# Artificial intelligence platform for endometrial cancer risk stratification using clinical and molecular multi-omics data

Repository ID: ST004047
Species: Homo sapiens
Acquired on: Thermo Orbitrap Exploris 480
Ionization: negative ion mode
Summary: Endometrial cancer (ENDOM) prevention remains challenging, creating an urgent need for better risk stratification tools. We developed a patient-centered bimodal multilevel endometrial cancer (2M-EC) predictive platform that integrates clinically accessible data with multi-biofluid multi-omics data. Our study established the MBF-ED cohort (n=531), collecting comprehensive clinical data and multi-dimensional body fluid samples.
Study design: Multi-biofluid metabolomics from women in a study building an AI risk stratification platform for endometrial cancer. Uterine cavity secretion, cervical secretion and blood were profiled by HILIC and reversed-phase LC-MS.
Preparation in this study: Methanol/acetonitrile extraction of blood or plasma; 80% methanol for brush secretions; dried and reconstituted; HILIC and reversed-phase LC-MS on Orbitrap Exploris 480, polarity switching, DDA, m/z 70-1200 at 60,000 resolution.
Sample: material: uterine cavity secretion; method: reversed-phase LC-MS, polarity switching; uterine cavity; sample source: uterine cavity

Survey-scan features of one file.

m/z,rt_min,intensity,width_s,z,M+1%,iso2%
87.009,9.60,5.9e5,10,-,-,-
377.236,9.60,5.8e5,3,-,-,-
157.123,9.60,4.6e5,15,-,-,-
360.258,9.61,1.8e6,5,1,21,-
224.563,9.61,1.7e6,44,-,-,-
387.269,9.61,1.2e6,4,-,-,-
231.059,9.61,4.4e5,15,-,-,-
409.369,9.62,3.7e6,3,1,22,-
521.421,9.62,3.5e6,13,-,-,-
437.364,9.62,1.4e6,5,1,32,-
838.559,9.62,1.1e6,16,1,50,-
393.374,9.62,7.8e5,8,-,-,-
807.502,9.62,7.2e5,9,-,-,-
342.317,9.62,5.6e5,3,-,-,-
756.554,9.62,5.5e5,7,-,-,-
249.078,9.62,4.8e5,5,-,-,-
207.878,9.62,4.4e5,4,-,-,-
126.905,9.63,2.8e6,5,-,-,-
766.538,9.63,2.7e6,5,1,48,-
803.555,9.63,1.9e6,8,1,47,-
897.597,9.63,1.4e6,7,1,66,-
523.437,9.63,1.1e6,10,-,-,-
800.581,9.63,7.6e5,6,1,54,-
834.569,9.63,6.6e5,6,-,-,-
726.543,9.63,5.6e5,7,-,-,-
861.541,9.63,4.6e5,14,-,-,-
518.362,9.64,2.8e6,3,1,27,-
158.893,9.64,1.6e6,75,-,-,-
100.938,9.64,6.7e5,6,-,-,-
241.072,9.64,5.8e5,16,-,-,-
383.353,9.66,2.5e6,3,1,31,-
859.534,9.66,2.4e6,16,-,-,-
369.301,9.66,1.6e6,5,-,-,-
480.309,9.66,1.1e6,5,-,-,-
522.322,9.66,1.1e6,3,1,37,-
383.317,9.66,7.4e5,3,-,-,-
894.621,9.66,6.9e5,7,1,39,-
538.419,9.66,4.5e5,15,-,-,-
492.346,9.67,2.6e6,3,-,-,-
330.257,9.67,5.3e5,2,-,-,-
117.929,9.68,2.7e6,11,-,-,-
515.411,9.68,8.0e5,3,-,-,-
547.437,9.69,1.1e6,22,-,-,-
847.569,9.69,6.4e5,18,-,-,-
463.379,9.69,6.2e5,10,-,-,-
544.378,9.69,6.1e5,4,-,-,-
405.374,9.69,5.3e5,14,-,-,-
495.406,9.70,4.4e6,7,1,31,8
397.332,9.70,2.7e6,3,1,23,-
467.214,9.70,2.1e6,3,1,30,-
658.489,9.70,9.4e5,11,1,38,-
854.590,9.70,7.9e5,8,-,-,-
774.543,9.70,7.4e5,7,1,57,-
833.518,9.71,4.4e6,11,1,49,17
794.570,9.71,3.7e6,9,1,52,16
397.369,9.71,3.5e6,3,1,31,-
503.411,9.71,2.6e6,9,1,41,-
577.483,9.71,2.0e6,19,1,37,-
844.561,9.71,1.9e6,10,-,-,-
433.273,9.71,1.8e6,5,1,33,-
625.336,9.71,1.2e6,3,1,35,-
860.537,9.71,1.0e6,16,-,-,-
96.843,9.71,5.6e5,11,-,-,-
413.284,9.71,4.4e5,3,-,-,-
527.410,9.71,4.4e5,5,-,-,-
98.939,9.72,4.3e6,7,-,-,-
401.246,9.72,4.2e6,4,1,22,-
517.389,9.72,2.0e6,3,1,34,-
121.029,9.72,1.9e6,9,-,-,-
100.937,9.72,1.3e6,11,-,-,-
970.719,9.72,9.4e5,6,1,50,-
336.237,9.72,7.3e5,5,-,-,-
311.296,9.72,6.9e5,17,-,-,-
968.567,9.72,6.5e5,9,1,64,-
239.085,9.73,2.1e6,17,-,-,-
416.284,9.73,8.8e5,3,-,-,-
225.059,9.73,8.0e5,10,-,-,-
239.075,9.73,6.7e5,5,-,-,-
519.320,9.73,5.7e5,3,-,-,-
427.300,9.74,4.3e6,3,1,27,-
230.062,9.74,4.3e6,27,-,-,-
409.311,9.74,3.9e6,3,1,25,-
89.024,9.74,2.5e6,5,-,-,-
451.380,9.74,1.6e6,13,1,42,-
477.395,9.74,1.2e6,16,-,-,-
550.315,9.74,8.9e5,5,-,-,-
393.312,9.74,8.8e5,3,-,-,-
874.590,9.74,6.0e5,9,-,-,-
439.379,9.74,5.7e5,9,-,-,-
236.930,9.74,4.4e5,16,-,-,-
407.246,9.75,2.7e6,3,1,30,-
453.289,9.75,1.2e6,4,-,-,-
383.317,9.75,7.5e5,3,-,-,-
1033.715,9.75,6.6e5,7,1,68,-
538.315,9.75,6.1e5,4,-,-,-
497.315,9.75,5.3e5,3,-,-,-
396.348,9.75,4.3e5,3,-,-,-
449.257,9.77,3.6e6,4,1,24,-
435.288,9.77,3.6e6,5,1,23,-
511.304,9.77,3.2e6,4,-,-,-
423.384,9.77,7.7e5,5,-,-,-
100.929,9.77,5.8e5,3,-,-,-
403.262,9.78,3.0e6,4,1,20,-
889.580,9.78,7.7e5,15,1,63,-
863.564,9.79,4.6e6,11,1,58,16
363.184,9.79,2.0e6,5,-,-,-
223.028,9.79,1.2e6,4,-,-,-
1092.856,9.80,3.2e6,5,1,60,30
368.242,9.80,1.2e6,5,-,-,-
365.267,9.80,1.0e6,7,-,-,-
315.280,9.80,6.9e5,3,-,-,-
1040.824,9.80,6.3e5,5,-,-,-
249.078,9.80,5.5e5,3,-,-,-
123.012,9.80,4.9e5,13,-,-,-
71.068,9.80,4.7e5,4,-,-,-
98.939,9.81,4.6e6,5,-,-,-
70.817,9.81,2.3e6,5,-,-,-
70.815,9.81,6.5e5,5,-,-,-
265.254,9.81,6.2e5,5,-,-,-
95.976,9.81,4.7e5,12,-,-,-
116.921,9.82,4.7e6,3,-,-,-
96.960,9.82,3.6e6,13,-,-,-
383.189,9.82,2.1e6,3,-,-,-
589.517,9.82,1.6e6,3,1,31,-
200.859,9.82,1.4e6,7,-,-,-
323.259,9.82,7.4e5,5,-,-,-
79.957,9.82,6.2e5,15,-,-,-
311.259,9.82,5.8e5,3,-,-,-
311.179,9.82,5.7e5,4,-,-,-
193.855,9.82,5.3e5,6,-,-,-
97.931,9.82,4.9e5,28,-,-,-
871.536,9.82,4.8e5,7,-,-,-
872.537,9.82,4.4e5,4,-,-,-
591.463,9.83,3.8e6,5,1,48,-
167.002,9.83,3.3e6,94,-,-,-
398.273,9.83,2.1e6,7,1,21,-
136.892,9.83,1.9e6,5,-,-,-
137.987,9.83,8.8e5,23,-,-,-
407.295,9.83,8.1e5,3,-,-,-
135.895,9.83,7.3e5,5,-,-,-
162.914,9.83,7.0e5,11,-,-,-
386.291,9.83,6.7e5,5,-,-,-
207.878,9.83,6.5e5,5,-,-,-
177.908,9.83,6.1e5,6,-,-,-
204.879,9.83,5.7e5,3,-,-,-
194.854,9.83,5.5e5,5,-,-,-
205.878,9.83,5.1e5,6,-,-,-
478.398,9.83,4.4e5,15,-,-,-
180.860,9.83,4.4e5,12,-,-,-
555.441,9.84,1.5e6,9,1,40,-
909.549,9.84,1.4e6,7,1,58,24
471.347,9.84,1.3e6,3,-,-,-
353.306,9.84,9.5e5,4,-,-,-
579.498,9.84,7.8e5,16,-,-,-
549.452,9.85,1.9e6,16,1,50,-
327.290,9.85,1.8e6,4,1,33,-
831.586,9.85,1.3e6,5,1,46,-
433.369,9.85,7.2e5,3,-,-,-
239.587,9.85,4.3e5,19,-,-,-
529.426,9.86,1.9e6,8,1,46,-
412.289,9.86,1.9e6,3,-,-,-
381.374,9.86,1.8e6,5,1,27,-
868.607,9.86,1.7e6,5,-,-,-
255.088,9.86,5.7e5,22,-,-,-
843.548,9.86,5.3e5,4,-,-,-
453.394,9.86,5.1e5,4,-,-,-
427.300,9.88,3.8e6,4,1,24,-
102.932,9.88,3.0e6,14,-,-,-
379.322,9.88,2.4e6,4,1,24,-
490.296,9.88,1.1e6,4,-,-,-
393.313,9.88,9.2e5,4,-,-,-
391.252,9.88,7.3e5,4,-,-,-
355.286,9.88,7.2e5,5,-,-,-
477.299,9.88,7.1e5,4,-,-,-
551.208,9.88,6.9e5,4,1,42,-
295.264,9.88,4.6e5,3,-,-,-
613.335,9.88,4.4e5,3,-,-,-
728.559,9.89,2.6e6,6,1,47,13
805.572,9.89,1.2e6,7,1,40,20
728.523,9.89,5.3e5,11,1,41,-
585.341,9.89,5.0e5,5,-,-,-
159.979,9.90,1.5e6,97,-,-,-
577.375,9.90,6.1e5,3,-,-,-
389.309,9.90,5.6e5,5,-,-,-
325.311,9.90,4.4e5,5,-,-,-
113.926,9.91,2.6e6,13,-,-,-
1042.841,9.91,8.7e5,7,1,56,28
545.288,9.91,8.6e5,4,1,31,-
156.981,9.93,3.2e6,92,-,-,-
406.255,9.93,4.4e5,7,-,-,-
744.554,9.94,3.5e6,9,1,40,15
492.309,9.94,2.1e6,5,1,28,-
437.363,9.94,1.9e6,6,1,27,-
794.543,9.94,1.7e6,8,1,61,51
915.549,9.94,6.0e5,3,1,51,-
1129.855,9.94,5.5e5,5,1,79,-
91.286,9.94,5.3e5,9,-,-,-
804.575,9.94,4.4e5,9,-,-,-
818.591,9.95,4.7e6,10,1,47,11
477.208,9.95,1.3e6,6,1,39,-
591.390,9.96,1.3e6,4,1,35,-
493.390,9.96,7.4e5,3,1,37,-
1136.859,9.96,4.8e5,4,1,84,-
519.405,9.97,1.5e6,3,1,27,-
323.295,9.97,9.4e5,4,-,-,-
561.379,9.97,9.3e5,4,1,45,-
810.507,9.97,7.7e5,3,1,43,-
413.342,9.97,5.6e5,3,-,-,-
918.552,9.97,4.5e5,11,-,-,-
96.960,9.99,3.2e6,4,-,-,-
397.332,9.99,1.1e6,4,-,-,-
339.327,9.99,5.7e5,9,1,35,-
479.410,9.99,4.6e5,10,-,-,-
605.406,10.00,1.7e6,3,1,37,-
325.275,10.00,7.5e5,5,-,-,-
546.393,10.01,1.2e6,5,1,39,-
94.177,10.01,7.8e5,13,-,-,-
223.028,10.01,7.6e5,4,-,-,-
405.267,10.01,4.9e5,5,-,-,-
729.496,10.01,4.6e5,6,-,-,-
425.400,10.02,6.0e5,4,-,-,-
1068.857,10.02,5.0e5,10,1,80,-
770.570,10.03,4.7e6,12,1,50,-
820.560,10.03,2.4e6,14,-,-,-
830.590,10.03,7.7e5,10,-,-,-
403.262,10.04,3.9e6,5,1,24,-
626.547,10.04,2.3e6,7,1,43,12
381.374,10.04,1.4e6,6,-,-,-
505.426,10.04,5.8e5,13,1,43,-
620.453,10.04,5.7e5,5,-,-,-
444.315,10.05,7.6e5,4,1,24,-
100.929,10.05,5.8e5,16,-,-,-
435.288,10.06,2.7e6,4,1,24,-
418.300,10.06,8.8e5,5,-,-,-
115.076,10.07,4.4e6,18,-,-,-
445.369,10.07,1.7e6,3,1,34,-
593.478,10.07,1.6e6,14,1,35,-
567.462,10.07,1.0e6,4,1,47,-
772.578,10.07,6.5e5,11,1,24,-
786.505,10.08,1.9e6,4,1,49,15
891.550,10.08,1.8e6,5,1,54,17
888.575,10.08,5.9e5,5,1,58,-
839.484,10.08,5.1e5,4,1,56,-
750.544,10.10,2.4e6,5,1,44,12
944.568,10.10,7.7e5,14,-,-,-
551.468,10.10,7.1e5,13,1,39,-
775.549,10.10,5.2e5,11,1,58,-
115.077,10.13,3.5e6,3,-,-,-
405.278,10.13,9.3e5,5,1,26,-
491.320,10.13,8.2e5,5,1,27,-
855.586,10.13,4.7e5,11,-,-,-
118.927,10.14,6.1e5,12,-,-,-
96.168,10.14,5.2e5,3,-,-,-
654.579,10.14,5.1e5,7,-,-,-
437.304,10.15,2.1e6,5,1,29,-
531.442,10.15,8.2e5,16,1,37,-
873.596,10.16,3.7e6,12,1,54,16
505.335,10.19,2.9e6,5,1,31,-
113.926,10.19,2.3e6,17,-,-,-
495.315,10.19,1.9e6,5,1,31,-
439.379,10.19,1.2e6,3,1,22,-
870.622,10.19,1.2e6,13,1,39,-
98.395,10.19,9.1e5,7,-,-,-
796.587,10.19,7.3e5,14,1,40,-
102.932,10.21,2.6e6,9,-,-,-
389.342,10.21,2.2e6,4,1,31,-
841.538,10.21,1.2e6,3,1,49,-
815.521,10.21,6.4e5,9,1,56,-
98.939,10.22,4.6e6,15,-,-,-
762.507,10.22,4.2e6,4,1,50,-
355.322,10.22,1.3e6,5,1,28,-
468.303,10.22,4.9e5,4,-,-,-
488.341,10.22,4.4e5,5,-,-,-
864.575,10.23,1.8e6,7,1,50,14
445.369,10.23,9.5e5,3,1,35,-
791.545,10.23,6.8e5,7,-,-,-
770.513,10.24,1.2e6,4,1,47,-
529.426,10.24,8.8e5,4,1,38,-
283.257,10.25,5.3e5,5,-,-,-
509.330,10.26,3.8e6,5,1,34,6
559.473,10.26,2.7e6,11,1,43,-
736.491,10.26,1.2e6,4,1,60,-
840.530,10.26,7.3e5,7,-,-,-
595.494,10.27,5.6e5,4,1,35,-
791.485,10.28,1.0e6,6,1,46,-
569.478,10.28,5.1e5,5,1,33,-
395.389,10.29,1.5e6,5,1,24,-
89.024,10.29,1.3e6,3,-,-,-
841.537,10.30,4.5e6,5,1,47,-
479.320,10.30,9.7e5,5,1,36,-
87.617,10.30,6.8e5,4,-,-,-
814.516,10.30,6.2e5,5,-,-,-
712.491,10.30,5.7e5,3,1,38,-
393.769,10.30,5.6e5,7,-,-,-
765.528,10.30,5.0e5,5,-,-,-
843.511,10.32,2.5e6,15,1,60,-
838.560,10.32,1.6e6,5,1,46,-
701.512,10.32,1.5e6,15,-,-,-
899.612,10.32,4.4e5,6,1,50,-
738.507,10.33,2.3e6,4,1,39,-
835.535,10.33,1.2e6,8,1,45,17
117.919,10.33,1.2e6,19,-,-,-
425.363,10.33,9.6e5,7,1,34,-
118.927,10.33,6.0e5,29,-,-,-
158.967,10.33,4.4e5,21,-,-,-
867.511,10.34,3.7e6,5,1,66,22
351.327,10.34,1.1e6,4,1,26,-
472.346,10.35,1.9e6,5,1,34,-
87.617,10.35,7.5e5,4,-,-,-
767.487,10.35,6.6e5,9,-,-,-
702.515,10.35,6.3e5,15,1,35,-
115.076,10.36,4.0e6,7,-,-,-
96.960,10.36,3.1e6,24,-,-,-
791.515,10.36,9.6e5,3,1,53,-
100.938,10.36,6.7e5,16,-,-,-
423.420,10.36,5.7e5,7,-,-,-
90.835,10.36,4.7e5,7,-,-,-
661.438,10.37,5.5e5,6,1,58,-
377.342,10.37,5.2e5,5,-,-,-
84.724,10.37,5.0e5,4,-,-,-
893.565,10.38,2.3e6,9,1,61,-
113.926,10.38,2.3e6,3,-,-,-
325.311,10.38,1.9e6,3,1,22,-
814.560,10.38,8.8e5,16,1,47,-
845.558,10.38,5.6e5,5,-,-,-
598.516,10.39,3.4e6,5,1,45,10
446.331,10.39,1.3e6,4,1,19,-
890.591,10.39,6.5e5,7,1,57,-
571.496,10.39,4.7e5,5,-,-,-
861.549,10.40,3.0e6,9,1,55,15
102.932,10.40,2.6e6,13,-,-,-
746.513,10.40,2.4e6,7,-,-,-
790.543,10.41,4.6e6,13,1,41,-
840.530,10.41,1.8e6,9,-,-,-
96.396,10.41,6.7e5,9,-,-,-
964.536,10.41,6.2e5,9,1,52,-
850.560,10.41,5.8e5,8,-,-,-
854.497,10.43,2.2e6,6,1,62,19
554.337,10.43,1.9e6,4,1,40,18
433.263,10.43,1.3e6,3,1,33,-
527.318,10.43,7.6e5,4,1,39,44
116.921,10.44,4.3e6,4,-,-,-
491.341,10.44,3.0e6,3,1,35,43
869.535,10.44,2.7e6,4,1,55,17
720.497,10.46,2.0e6,5,1,43,-
100.939,10.46,5.4e5,5,-,-,-
439.379,10.46,5.2e5,3,-,-,-
98.939,10.47,4.3e6,7,-,-,-
507.351,10.48,1.3e6,5,1,31,9
685.528,10.49,1.7e6,7,1,47,11
736.524,10.49,1.5e6,6,1,44,-
887.564,10.49,1.4e6,7,1,51,18
659.513,10.49,5.6e5,6,1,49,-
735.520,10.49,4.8e5,5,-,-,-
762.541,10.50,4.5e6,6,1,41,-
759.565,10.50,1.1e6,6,1,43,-
810.528,10.50,6.8e5,8,-,-,-
857.602,10.50,5.8e5,9,1,52,-
864.449,10.52,5.2e5,4,1,48,-
96.960,10.54,2.8e6,2,-,-,-
113.926,10.54,2.3e6,6,-,-,-
743.487,10.54,7.1e5,6,1,42,-
84.948,10.54,6.0e5,4,-,-,-
98.939,10.55,4.2e6,5,-,-,-
845.530,10.55,2.0e6,5,1,54,-
82.057,10.55,6.6e5,4,-,-,-
391.358,10.56,3.1e6,4,1,33,-
830.497,10.56,1.5e6,5,1,54,20
722.514,10.56,4.4e5,8,1,44,-
96.960,10.57,3.1e6,4,-,-,-
895.581,10.57,9.9e5,7,1,50,21
866.591,10.58,3.9e6,12,1,46,16
102.932,10.58,2.8e6,17,-,-,-
113.926,10.58,2.5e6,5,-,-,-
792.554,10.58,2.3e6,11,1,47,-
133.924,10.58,1.1e6,25,-,-,-
561.488,10.60,4.4e5,13,-,-,-
395.389,10.61,2.3e6,7,1,28,-
795.517,10.62,2.1e6,18,1,55,-
89.024,10.62,2.0e6,19,-,-,-
768.545,10.62,1.2e6,11,-,-,-
93.729,10.62,1.0e6,9,-,-,-
940.537,10.62,8.7e5,10,1,56,-
100.937,10.62,6.5e5,14,-,-,-
100.939,10.62,5.3e5,3,-,-,-
93.840,10.62,4.6e5,10,-,-,-
817.537,10.63,1.7e6,18,-,-,-
171.139,10.63,4.6e5,55,-,-,-
121.030,10.65,1.8e6,14,-,-,-
113.926,10.66,2.2e6,6,-,-,-
383.353,10.66,1.6e6,6,1,24,-
851.556,10.66,6.4e5,10,-,-,-
162.982,10.66,4.8e5,39,-,-,-
872.550,10.66,4.6e5,4,-,-,-
816.531,10.67,2.6e6,9,-,-,-
818.532,10.67,1.3e6,9,-,-,-
199.170,10.67,9.6e5,55,-,-,-
857.517,10.67,8.4e5,6,1,39,-
93.398,10.67,6.1e5,9,-,-,-
822.532,10.68,9.1e5,10,1,38,22
